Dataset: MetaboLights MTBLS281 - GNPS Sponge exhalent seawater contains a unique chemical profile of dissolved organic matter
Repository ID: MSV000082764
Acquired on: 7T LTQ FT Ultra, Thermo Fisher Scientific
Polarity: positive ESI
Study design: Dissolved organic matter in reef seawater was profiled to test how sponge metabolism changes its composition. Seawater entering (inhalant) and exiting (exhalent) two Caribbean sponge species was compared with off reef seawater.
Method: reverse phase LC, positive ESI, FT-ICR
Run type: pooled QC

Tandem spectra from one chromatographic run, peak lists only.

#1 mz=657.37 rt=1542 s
ProductMz Intensity
195.178 8
251.191 13
319.149 9
341.320 16
370.028 19
398.070 10
413.504 16
416.946 7
427.127 11
443.286 19
453.005 7
454.393 7
481.302 23
525.373 12
527.160 8
530.056 10
569.284 7
596.405 16
597.277 8
601.046 9
611.061 22
613.552 32
614.628 12
621.317 7
628.446 26
629.502 13
638.704 14
639.366 100

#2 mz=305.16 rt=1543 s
ProductMz Intensity
190.115 9
192.213 9
208.157 10
216.202 7
218.206 12
223.054 10
230.119 9
232.163 8
233.075 10
234.144 8
243.088 11
244.097 15
245.121 19
246.084 16
258.277 10
259.194 17
260.150 25
261.281 12
262.172 10
263.158 8
274.172 12
275.287 8
277.075 16
277.967 9
286.209 36
287.116 100
288.220 43
289.270 7

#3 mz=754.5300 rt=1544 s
ProductMz Intensity
245.155 6
362.957 12
374.065 6
380.052 7
414.311 8
425.228 6
426.295 13
462.199 5
465.301 7
467.197 9
468.136 7
479.217 9
489.261 16
550.998 22
563.198 5
566.013 7
571.472 11
593.475 7
619.680 5
627.287 12
628.929 10
668.371 6
670.057 6
695.220 100
710.054 7
736.245 32
737.105 16
744.598 6

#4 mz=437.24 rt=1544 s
ProductMz Intensity
158.955 6
163.974 6
194.076 9
246.940 6
269.277 7
291.950 6
305.139 6
315.163 7
323.209 8
333.316 9
339.073 8
356.158 8
363.128 8
369.045 12
377.145 7
378.153 16
379.196 19
391.063 18
392.216 20
393.211 40
394.129 17
401.168 12
405.288 8
407.393 10
418.177 21
419.155 100
420.139 42
421.164 6

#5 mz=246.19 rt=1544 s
ProductMz Intensity
120.978 4
145.884 8
152.004 5
160.071 8
161.178 3
162.099 9
171.174 4
172.203 7
173.160 5
174.072 8
175.072 7
186.141 18
186.975 14
188.139 11
190.136 14
200.053 8
201.163 18
202.223 15
203.117 14
204.184 24
210.259 4
214.207 10
215.112 8
217.005 6
218.202 17
228.120 100
229.086 20
231.227 6

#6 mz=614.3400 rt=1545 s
ProductMz Intensity
263.195 17
331.310 18
339.157 30
416.843 13
433.172 15
454.357 16
469.198 15
481.433 13
483.227 15
487.400 14
497.367 23
509.491 19
527.413 36
531.619 12
539.116 17
552.105 38
555.306 24
557.269 21
564.464 12
568.517 15
570.317 19
571.356 17
578.132 17
585.871 17
595.971 40
596.701 100
597.339 57
604.910 22

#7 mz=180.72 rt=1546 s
ProductMz Intensity
61.029 4
70.012 4
81.046 3
82.019 7
96.015 6
109.007 17
110.002 10
111.919 2
120.983 11
122.010 23
123.082 8
123.994 15
125.098 14
134.159 10
134.955 39
136.074 32
137.074 18
138.040 46
138.973 80
140.070 46
148.922 5
150.198 8
152.046 27
153.113 19
162.124 36
163.078 100
165.133 2
166.138 5

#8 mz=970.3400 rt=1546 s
ProductMz Intensity
425.042 12
455.363 25
481.274 100
524.910 42
535.104 49
588.161 65
641.512 68
680.417 6
738.110 25
756.532 39
805.994 38
857.497 26
859.424 30
909.294 81
934.092 37

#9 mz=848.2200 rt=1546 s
ProductMz Intensity
253.218 35
425.390 55
482.016 38
502.391 35
506.283 90
517.475 52
537.429 37
542.226 33
543.813 40
547.508 36
552.291 63
581.289 36
589.282 74
593.322 39
603.347 41
620.980 49
634.581 43
686.913 36
716.225 49
728.001 57
736.784 32
787.890 59
790.295 89
803.697 29
818.226 57
820.374 79
829.556 100
830.329 76

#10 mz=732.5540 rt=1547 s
ProductMz Intensity
269.937 15
331.221 16
352.254 15
354.079 29
363.967 12
370.396 12
399.177 13
417.427 13
440.269 16
453.392 25
486.320 12
511.134 12
534.472 13
556.492 34
566.329 17
596.743 19
628.521 41
656.818 16
660.369 13
663.862 21
686.187 12
688.193 35
689.087 15
696.347 18
713.487 15
714.201 100
714.981 21
715.538 24

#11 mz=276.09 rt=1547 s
ProductMz Intensity
176.191 11
177.117 10
186.174 6
189.229 6
190.141 10
204.048 9
206.022 7
215.224 12
216.156 20
217.095 13
218.053 14
220.081 10
229.272 11
230.139 22
231.027 15
232.048 21
232.914 9
234.144 7
240.174 8
243.142 7
244.286 9
245.225 6
247.118 10
248.107 15
257.046 32
258.126 100
259.059 19
261.108 9

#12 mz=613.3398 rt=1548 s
ProductMz Intensity
331.395 3
341.132 3
352.263 2
357.402 2
385.403 3
403.149 2
419.231 3
445.089 2
470.316 2
474.980 2
477.205 2
481.302 4
491.374 3
510.895 2
539.013 2
542.186 3
545.056 3
552.541 2
554.221 2
555.374 7
569.280 10
570.326 3
577.282 3
585.356 9
586.238 2
595.321 15
596.360 7
613.340 100

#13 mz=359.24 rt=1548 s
ProductMz Intensity
217.170 7
218.110 13
227.987 8
231.037 9
244.137 11
256.136 8
268.266 7
270.096 7
272.220 7
288.261 9
298.183 17
299.076 16
300.374 12
313.179 14
314.133 18
315.199 26
316.217 10
317.231 14
318.355 7
323.153 10
327.077 9
328.258 12
329.110 10
331.109 27
332.325 12
340.208 22
341.177 100
342.179 52

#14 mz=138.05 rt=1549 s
ProductMz Intensity
82.004 22
84.083 4
94.868 6
95.934 100
110.132 37
111.030 14
115.083 5
120.128 32
121.039 15
123.063 28

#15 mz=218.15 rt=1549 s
ProductMz Intensity
109.065 4
125.924 13
144.148 4
146.128 3
148.136 12
158.979 7
160.107 11
162.000 12
163.205 7
167.940 10
171.884 7
173.126 6
174.172 19
175.192 13
176.096 27
176.945 3
180.103 3
186.198 10
189.214 9
190.006 39
190.953 3
200.032 100
201.013 36
203.209 16

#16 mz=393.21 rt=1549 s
ProductMz Intensity
215.970 6
247.125 5
253.117 5
278.205 5
286.247 10
311.304 7
313.160 7
323.122 6
329.241 5
331.236 9
333.255 15
334.260 21
347.240 14
348.257 9
349.058 18
351.260 10
352.327 8
357.111 11
361.035 5
363.035 5
364.105 13
365.156 21
366.066 6
374.140 6
375.061 100
376.164 28
377.432 8
384.877 5

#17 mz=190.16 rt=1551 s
ProductMz Intensity
98.061 10
120.103 70
121.164 46
122.115 5
123.055 37
131.078 6
132.074 5
134.124 32
134.868 5
144.002 6
145.009 9
146.050 45
147.097 45
148.040 64
149.060 93
152.077 10
157.151 9
159.940 18
161.934 67
172.012 100
173.163 29
175.033 79
181.051 10

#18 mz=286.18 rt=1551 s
ProductMz Intensity
91.063 6
186.095 7
188.059 7
190.188 7
198.128 6
201.976 9
203.012 7
204.081 9
214.210 16
215.023 12
217.197 10
225.023 7
226.052 22
227.094 22
230.156 7
240.177 38
241.136 14
242.202 26
243.113 19
244.095 23
245.194 6
254.046 19
258.185 27
268.081 100
269.146 40
270.158 10
271.088 17
272.184 10

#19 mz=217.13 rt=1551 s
ProductMz Intensity
80.887 14
95.113 4
118.060 6
122.908 9
126.900 6
134.072 8
135.018 10
138.067 3
147.138 9
148.117 5
157.131 5
158.176 5
159.017 10
160.948 8
172.139 31
173.082 28
174.114 17
175.041 32
176.046 22
181.019 13
186.174 13
187.205 15
188.164 16
189.225 100
189.990 12
199.082 63
199.914 42
202.029 28

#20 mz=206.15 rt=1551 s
ProductMz Intensity
96.082 3
107.119 4
121.081 5
123.943 6
134.039 6
136.096 31
138.108 8
139.080 3
145.981 22
147.041 6
148.072 13
148.937 10
150.181 13
152.060 3
159.025 9
160.008 12
160.958 6
161.968 13
162.982 18
164.120 45
165.129 14
172.979 5
176.127 6
177.034 8
178.206 28
188.017 100
189.040 16
191.228 39

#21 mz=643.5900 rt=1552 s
ProductMz Intensity
238.100 10
351.973 10
352.971 12
357.043 12
361.255 8
370.059 9
387.191 8
475.313 16
480.923 16
515.325 11
516.191 9
518.316 10
523.142 9
543.126 12
558.204 21
559.604 10
564.248 12
572.636 9
581.207 8
582.640 10
584.052 18
599.456 44
607.313 28
615.286 25
624.722 19
625.376 100
626.282 41
634.188 18

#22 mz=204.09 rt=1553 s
ProductMz Intensity
98.961 2
108.035 2
121.944 4
125.904 47
133.137 3
135.107 5
137.979 14
144.113 9
145.062 2
147.991 15
158.020 6
159.979 5
161.037 5
162.104 11
162.984 2
167.991 40
174.006 13
175.099 6
176.144 18
176.953 2
186.020 100
187.048 6
189.018 21

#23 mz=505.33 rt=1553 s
ProductMz Intensity
301.319 7
318.331 11
331.331 9
332.201 11
335.306 7
345.102 9
348.076 8
359.104 13
363.109 8
397.381 11
419.451 10
425.060 12
432.491 14
433.211 10
435.033 9
437.199 18
443.046 7
445.180 9
446.299 11
447.039 25
449.140 11
459.152 16
461.168 35
462.262 7
463.194 8
478.282 7
487.183 100
488.288 47

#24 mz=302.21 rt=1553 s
ProductMz Intensity
160.061 14
190.150 12
200.082 9
202.971 12
214.213 14
215.076 9
218.173 15
219.186 10
228.031 8
232.135 10
240.126 9
242.116 25
243.262 18
244.140 27
246.158 15
256.176 24
257.156 18
258.296 33
259.143 11
260.201 14
261.140 11
270.272 10
272.067 10
274.059 28
275.187 21
284.126 100
285.142 38
286.189 8

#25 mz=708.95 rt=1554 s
ProductMz Intensity
366.890 58
370.008 59
398.224 38
421.154 42
423.383 37
433.037 40
491.144 39
512.534 32
529.285 40
532.141 35
565.269 40
571.630 35
581.209 64
588.307 31
612.763 37
639.966 41
648.060 62
651.621 48
662.255 52
663.250 53
664.583 52
665.449 100
672.612 32
673.321 66
680.408 40
690.185 94
691.000 55
691.615 57

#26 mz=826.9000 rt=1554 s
ProductMz Intensity
368.244 17
400.302 23
461.380 28
475.005 17
479.283 16
521.588 25
524.408 28
536.301 23
536.832 49
549.235 35
553.426 22
587.588 44
593.472 24
619.715 19
637.172 19
641.990 18
669.170 24
719.816 31
755.234 29
758.591 23
763.571 20
782.339 26
783.195 44
786.325 27
788.531 18
798.380 16
808.392 100
809.288 52

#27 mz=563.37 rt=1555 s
ProductMz Intensity
314.114 8
342.403 9
364.846 16
365.360 11
380.354 12
383.438 11
387.341 19
389.060 14
391.179 8
404.662 8
409.447 12
419.271 25
444.268 9
466.078 10
483.241 8
489.357 8
491.124 9
504.301 16
505.237 32
517.254 16
518.467 25
519.316 22
520.320 15
521.209 20
526.981 14
536.031 9
545.186 100
546.122 45

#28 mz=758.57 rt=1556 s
ProductMz Intensity
364.131 17
409.080 36
443.168 23
450.045 39
451.428 17
453.159 16
476.277 19
480.104 25
500.155 16
571.402 21
590.425 17
610.470 20
627.176 15
630.351 27
630.990 15
639.447 28
648.140 33
680.324 15
681.328 17
695.743 15
697.197 23
700.270 28
713.754 24
714.561 49
722.070 31
740.235 100
740.997 53
758.563 46

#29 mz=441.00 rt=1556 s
ProductMz Intensity
243.077 12
284.266 7
294.084 8
310.281 9
312.173 11
315.274 12
323.269 7
342.273 12
343.270 10
347.944 9
359.148 8
370.151 9
372.068 7
373.094 16
378.086 8
378.827 12
380.993 7
382.237 24
385.227 9
394.145 14
395.072 30
396.198 38
397.095 30
405.262 18
409.005 10
412.215 36
422.160 75
423.137 100

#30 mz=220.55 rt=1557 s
ProductMz Intensity
109.052 4
120.969 5
138.049 5
145.920 8
148.074 5
148.928 5
150.030 5
150.991 5
160.065 15
161.113 15
162.109 15
163.035 11
164.048 8
165.029 6
174.206 12
175.013 11
176.166 17
177.078 23
178.144 30
179.171 16
180.234 7
191.164 11
192.046 35
193.045 13
202.059 100
203.117 78
204.094 7
205.036 15

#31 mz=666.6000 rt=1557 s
ProductMz Intensity
255.958 27
302.310 34
305.330 26
354.286 30
362.205 26
387.361 33
408.283 41
414.024 28
446.257 44
458.142 27
509.310 26
521.716 25
535.328 32
538.172 39
547.314 57
552.353 30
569.273 51
589.623 37
602.478 77
603.305 26
604.458 33
620.494 40
621.311 34
623.292 43
630.508 29
638.435 41
648.065 100
648.982 75

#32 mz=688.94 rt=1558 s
ProductMz Intensity
257.151 15
303.152 22
321.340 16
353.164 27
401.408 29
416.763 15
501.201 17
505.385 20
516.495 17
518.142 18
535.352 28
546.159 17
561.423 15
585.086 19
591.243 28
602.189 19
609.627 15
612.087 33
628.446 21
631.360 24
644.308 68
645.340 37
661.383 23
669.956 36
670.573 70
671.283 100
674.074 20
675.300 19

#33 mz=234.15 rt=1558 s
ProductMz Intensity
108.980 5
150.122 5
152.168 10
157.164 6
160.137 4
161.090 6
162.019 9
164.005 12
165.791 4
167.112 3
174.054 12
175.071 17
176.017 15
178.025 9
188.039 15
189.155 6
190.174 13
191.174 3
192.094 21
193.035 8
198.214 5
202.001 5
204.124 4
205.253 5
206.045 31
216.068 100
216.995 13
218.961 19

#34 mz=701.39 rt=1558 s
ProductMz Intensity
252.270 8
338.330 7
362.885 6
368.212 12
391.236 17
393.162 6
395.145 6
402.490 9
410.150 10
424.269 11
425.266 7
457.508 12
466.056 12
494.198 7
514.320 6
525.081 6
573.540 7
591.132 7
603.540 12
637.191 23
639.301 7
641.348 37
655.115 8
657.176 25
658.343 6
665.245 20
673.319 21
683.266 100

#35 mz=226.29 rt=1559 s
ProductMz Intensity
94.991 6
115.045 8
150.131 12
151.034 7
158.059 8
158.980 17
164.056 7
166.052 48
167.048 15
167.895 6
179.157 8
180.084 23
181.191 12
182.069 18
184.074 44
184.796 9
186.007 7
191.173 8
194.120 6
197.080 7
198.228 32
199.120 18
206.095 13
208.111 100
209.038 31
211.090 14
211.981 8
213.229 7

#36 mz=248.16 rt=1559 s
ProductMz Intensity
122.054 3
147.166 3
160.026 3
161.134 3
164.066 5
165.212 2
174.170 7
175.070 3
176.201 4
177.039 5
178.055 10
188.187 10
189.244 9
190.111 6
191.017 4
191.996 4
202.078 18
203.020 4
204.075 10
205.153 11
206.086 11
212.098 3
218.066 7
219.989 24
226.211 6
230.035 100
231.047 25
233.103 4

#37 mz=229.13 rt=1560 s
ProductMz Intensity
151.920 8
154.199 12
155.997 16
158.089 8
159.042 12
167.061 10
167.881 7
170.033 11
172.082 6
173.111 18
174.152 7
184.213 18
185.070 13
186.165 24
193.020 6
196.253 13
197.051 6
198.182 26
199.138 23
200.040 12
201.183 66
202.163 8
210.252 22
211.126 100
212.072 20
213.272 7
214.130 15
215.261 11

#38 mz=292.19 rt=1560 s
ProductMz Intensity
133.980 7
136.904 5
166.165 3
173.135 4
178.098 5
191.182 4
191.946 5
219.057 100
220.186 5
228.042 3
230.093 8
232.188 6
233.011 9
234.058 10
236.172 7
246.158 12
247.183 9
248.231 27
249.070 10
250.259 13
256.062 5
260.108 6
264.157 14
265.282 4
273.280 10
274.137 93
275.147 32
277.208 6

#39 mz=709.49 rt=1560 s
ProductMz Intensity
354.390 5
368.074 6
397.138 7
413.159 6
505.315 6
536.245 7
541.254 10
547.244 17
563.056 9
585.034 10
589.412 10
590.169 7
619.008 5
620.310 6
627.220 8
629.223 10
634.462 7
636.258 5
637.416 17
647.610 7
649.346 23
663.128 7
665.250 25
673.338 9
691.212 23
691.922 8
692.677 6
709.484 100

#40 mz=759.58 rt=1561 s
ProductMz Intensity
324.313 48
335.973 48
395.321 27
429.070 52
445.218 35
447.198 27
455.261 36
471.359 42
474.849 27
477.110 50
479.089 38
483.755 30
495.158 55
508.349 29
546.896 36
609.604 55
621.389 51
639.278 58
663.099 29
691.132 45
698.368 43
701.434 67
703.058 31
713.003 29
716.403 34
741.170 100
741.781 90
742.288 47

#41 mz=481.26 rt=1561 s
ProductMz Intensity
295.329 5
305.311 4
312.380 3
359.207 4
378.336 3
380.958 4
402.194 3
409.215 6
410.378 3
412.892 5
419.304 4
420.268 3
420.988 7
422.347 11
423.318 4
435.158 7
436.204 7
437.267 25
438.143 5
439.262 3
445.143 15
452.828 5
453.355 3
454.001 3
462.215 16
463.149 49
464.211 11
481.259 100

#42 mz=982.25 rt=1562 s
ProductMz Intensity
413.050 7
421.211 6
443.235 30
455.060 9
481.167 4
483.174 16
503.011 22
530.314 21
551.194 44
565.590 21
569.199 16
571.254 27
603.426 21
608.278 17
646.204 17
648.118 14
693.257 30
771.010 18
793.780 21
835.611 10
851.260 27
853.331 72
897.292 14
913.244 19
927.372 10
937.840 70
949.681 37
963.449 100

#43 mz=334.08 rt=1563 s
ProductMz Intensity
191.151 8
220.152 9
248.086 8
271.114 10
272.120 14
273.108 16
274.107 13
275.204 14
277.090 9
287.185 17
288.195 30
289.116 16
290.195 39
291.181 12
292.150 15
297.952 9
305.159 23
306.256 29
315.162 62
316.148 100
317.204 18

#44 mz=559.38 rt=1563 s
ProductMz Intensity
325.025 16
372.200 40
382.986 17
386.193 18
392.943 15
405.314 16
412.991 18
430.120 14
461.127 15
477.224 15
479.100 15
487.122 14
489.028 31
491.115 18
497.187 33
513.151 50
514.289 15
515.079 47
515.832 44
516.496 17
522.563 15
523.239 30
526.033 20
528.383 17
529.241 19
532.248 21
541.165 100
542.152 55

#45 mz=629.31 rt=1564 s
ProductMz Intensity
319.060 24
333.234 18
341.280 15
427.298 12
435.285 29
439.299 21
442.349 20
472.142 12
481.878 13
483.100 16
490.386 16
493.250 26
501.289 49
509.211 27
525.389 12
543.104 15
547.064 13
555.356 13
566.989 15
569.211 24
583.125 14
584.653 23
585.377 42
585.954 13
593.337 23
610.354 42
611.173 100
612.359 24

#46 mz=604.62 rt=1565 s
ProductMz Intensity
345.210 16
366.043 8
367.238 7
399.144 7
399.932 8
402.136 11
405.316 7
430.301 17
431.314 23
437.435 14
454.159 7
459.298 8
487.388 11
493.944 8
502.527 8
517.238 10
518.289 11
543.378 17
544.344 15
545.405 36
558.441 18
561.176 47
568.418 17
570.120 7
575.349 11
577.159 18
586.274 52
587.259 100

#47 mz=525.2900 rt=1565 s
ProductMz Intensity
306.937 3
344.196 2
393.333 4
396.109 2
422.476 5
438.453 2
444.302 2
449.293 3
452.263 3
456.922 3
463.205 4
464.121 7
465.067 4
466.277 3
467.239 8
479.084 8
480.157 5
481.342 21
482.228 5
484.406 2
489.121 4
492.381 2
497.391 6
498.234 3
506.417 7
507.239 31
508.245 9
525.297 100

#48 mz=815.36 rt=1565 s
ProductMz Intensity
263.312 72
363.281 76
417.393 30
425.346 34
441.222 30
448.886 62
463.029 76
469.134 37
477.321 30
479.278 55
490.452 26
515.245 38
525.939 36
534.818 27
551.669 44
560.641 38
617.699 33
669.245 34
687.167 44
695.256 29
716.910 33
753.284 64
754.598 66
755.490 57
756.480 55
770.432 43
779.449 45
797.535 100

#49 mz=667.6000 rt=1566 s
ProductMz Intensity
320.209 19
350.809 23
389.331 28
391.960 18
394.691 32
416.908 20
431.982 26
521.380 51
535.478 21
546.490 19
547.374 22
553.318 19
563.257 29
570.380 23
599.218 21
602.989 20
603.535 18
606.257 32
607.172 33
608.362 24
610.186 33
620.975 23
621.563 22
623.281 100
624.122 31
639.411 22
649.387 99
650.386 89

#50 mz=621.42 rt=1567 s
ProductMz Intensity
310.980 12
345.240 11
355.884 16
357.774 16
382.282 13
416.255 11
419.104 16
448.349 12
461.502 12
475.185 33
489.662 17
505.206 11
509.289 11
523.169 11
540.237 15
541.205 17
560.638 14
561.475 22
563.493 44
571.377 23
577.209 36
578.282 20
580.327 13
585.341 33
590.478 22
593.279 13
603.251 100
604.350 35

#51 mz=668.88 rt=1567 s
ProductMz Intensity
264.114 15
329.383 12
334.298 16
359.034 15
417.151 9
423.308 9
493.066 26
507.568 11
534.400 19
541.441 17
569.254 11
588.194 19
594.745 11
597.333 9
604.194 9
606.375 9
607.357 14
611.246 19
622.370 9
623.190 15
624.287 10
624.934 32
625.494 23
626.234 10
636.981 10
640.249 13
650.279 100
651.202 96
